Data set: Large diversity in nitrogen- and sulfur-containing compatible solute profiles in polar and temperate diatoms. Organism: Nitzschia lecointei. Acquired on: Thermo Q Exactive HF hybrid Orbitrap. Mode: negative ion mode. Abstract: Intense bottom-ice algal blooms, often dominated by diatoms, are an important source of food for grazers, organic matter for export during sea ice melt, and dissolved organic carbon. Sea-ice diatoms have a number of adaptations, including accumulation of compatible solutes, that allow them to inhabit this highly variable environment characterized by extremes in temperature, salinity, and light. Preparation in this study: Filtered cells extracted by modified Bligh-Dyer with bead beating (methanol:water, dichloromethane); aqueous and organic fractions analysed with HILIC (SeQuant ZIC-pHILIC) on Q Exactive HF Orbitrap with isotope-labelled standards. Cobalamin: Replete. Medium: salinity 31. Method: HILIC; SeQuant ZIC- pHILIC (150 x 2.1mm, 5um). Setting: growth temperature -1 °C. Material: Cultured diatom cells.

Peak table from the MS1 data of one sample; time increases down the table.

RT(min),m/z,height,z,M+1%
4.97,136.051,3.2e5,-,-
4.97,163.062,2.1e5,-,-
4.97,95.024,1.6e5,-,-
4.97,99.019,1.6e5,-,-
4.98,227.435,1.9e5,-,-
5.01,101.023,1.2e5,-,-
5.01,87.008,1.1e5,-,-
5.03,277.145,1.2e5,-,-
5.04,121.028,1.2e5,-,-
5.06,107.035,7.0e5,-,-
5.06,109.040,6.4e5,-,-
5.06,65.013,5.6e5,-,-
5.06,61.115,5.5e5,-,-
5.06,91.029,4.4e5,-,-
5.06,89.023,4.1e5,-,-
5.06,132.056,3.8e5,-,-
5.06,82.029,3.1e5,-,-
5.06,213.074,2.5e5,-,-
5.06,150.066,2.2e5,-,-
5.06,61.036,1.9e5,-,-
5.06,134.035,1.6e5,-,-
5.06,118.040,1.4e5,-,-
5.06,110.035,1.2e5,-,-
5.07,61.005,2.2e5,-,-
5.10,114.935,5.1e5,-,-
5.10,217.108,1.5e5,-,-
5.12,60.973,1.3e5,-,-
5.15,171.102,8.9e4,-,-
5.23,100.984,1.7e5,-,-
5.27,114.935,5.2e5,-,-
5.27,137.940,1.5e5,-,-
5.27,101.023,8.5e4,-,-
5.29,261.096,5.3e5,-,-
5.29,99.019,1.6e5,-,-
5.31,121.051,6.7e5,-,-
5.31,105.045,5.8e5,-,-
5.31,81.045,5.6e5,-,-
5.31,120.056,5.6e5,-,-
5.31,136.051,5.1e5,-,-
5.31,163.062,4.9e5,-,-
5.31,123.055,4.9e5,-,-
5.31,159.067,4.6e5,-,-
5.31,82.029,4.6e5,-,-
5.31,130.040,4.4e5,-,-
5.31,134.035,4.2e5,-,-
5.31,111.055,4.1e5,-,-
5.31,118.040,4.0e5,-,-
5.31,95.024,4.0e5,-,-
5.31,124.051,3.7e5,-,-
5.31,171.067,3.6e5,-,-
5.31,148.051,3.4e5,-,-
5.31,157.051,2.9e5,-,-
5.31,61.027,2.9e5,-,-
5.31,60.973,1.5e5,-,-
5.35,61.010,1.5e5,-,-
5.35,157.011,1.0e5,-,-
5.37,72.992,1.2e5,-,-
5.38,227.438,1.9e5,-,-
5.40,61.010,1.4e5,-,-
5.41,112.998,1.0e5,-,-
5.43,132.056,4.7e5,-,-
5.43,60.957,3.1e5,-,-
5.43,136.051,2.4e5,-,-
5.43,165.074,1.5e5,-,-
5.43,111.019,1.2e5,-,-
5.44,61.004,2.2e5,-,-
5.44,96.008,1.2e5,-,-
5.46,163.062,2.4e5,-,-
5.46,135.067,1.6e5,-,-
5.46,111.055,1.6e5,-,-
5.47,60.869,4.1e5,-,-
5.47,61.115,3.9e5,-,-
5.47,88.039,7.4e4,-,-
5.49,101.023,1.4e5,-,-
5.50,87.008,9.1e4,-,-
5.52,124.990,6.0e5,-,-
5.52,130.040,2.5e5,-,-
5.54,61.027,2.6e5,-,-
5.54,169.097,1.1e5,-,-
5.55,227.435,2.0e5,-,-
5.57,114.935,5.4e5,-,-
5.57,61.004,2.5e5,-,-
5.57,129.055,9.3e4,-,-
5.58,277.145,1.1e5,-,-
5.60,235.953,1.2e5,-,-
5.61,120.056,4.2e5,-,-
5.61,171.067,2.4e5,-,-
5.61,148.051,2.2e5,-,-
5.61,110.035,1.8e5,-,-
5.61,159.067,1.2e5,-,-
5.63,61.005,2.4e5,-,-
5.64,152.985,1.8e5,-,-
5.64,96.008,1.1e5,-,-
5.66,61.005,2.5e5,-,-
5.66,112.998,1.6e5,-,-
5.66,101.060,1.4e5,-,-
5.66,283.637,9.2e4,-,-
5.66,283.629,8.7e4,-,-
5.67,60.869,4.0e5,-,-
5.69,154.087,2.0e5,-,-
